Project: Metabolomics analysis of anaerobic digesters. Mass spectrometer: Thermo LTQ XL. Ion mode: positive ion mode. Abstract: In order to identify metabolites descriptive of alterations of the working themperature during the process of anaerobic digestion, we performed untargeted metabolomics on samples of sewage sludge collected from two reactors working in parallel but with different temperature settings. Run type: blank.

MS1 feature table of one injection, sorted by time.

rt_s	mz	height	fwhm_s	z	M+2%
447	59.059	1.7e4	7	-	-
447	325.073	1.0e4	20	-	-
447	378.321	7.0e3	22	-	-
448	290.269	6.6e3	8	-	-
449	178.122	7.3e3	24	-	-
450	60.044	3.3e5	8	-	-
450	268.097	2.1e4	5	-	-
450	104.107	6.9e3	28	-	-
450	56.049	9.3e3	8	-	-
450	286.106	8.8e3	14	-	-
451	165.109	1.1e5	5	-	-
451	424.364	5.9e3	13	-	-
452	64.015	2.6e5	15	-	-
452	262.201	2.0e4	27	-	-
452	275.277	9.1e3	16	-	-
452	197.164	7.8e3	23	-	-
453	74.096	6.5e4	78	-	-
453	164.103	1.5e4	28	-	-
453	164.117	1.4e4	9	-	-
453	82.970	8.3e3	30	-	-
453	281.188	6.6e3	17	-	-
454	246.206	2.3e5	31	-	-
454	225.134	8.4e3	25	-	-
454	212.087	7.8e3	30	-	-
455	146.093	9.5e3	25	-	-
456	165.109	1.1e5	39	-	-
456	79.029	7.7e3	13	-	-
457	81.987	2.3e4	8	-	-
457	326.067	1.0e4	12	-	-
457	288.117	1.0e4	4	-	-
457	394.353	9.2e3	9	-	-
457	364.091	6.1e3	25	-	-
457	199.188	5.9e3	11	-	-
458	164.106	3.6e4	11	-	-
458	155.154	2.4e4	29	-	-
458	268.103	1.1e4	31	-	-
458	286.122	6.8e3	4	-	-
458	230.247	6.7e3	10	-	-
459	111.091	1.4e4	15	-	-
459	164.115	1.3e4	17	-	-
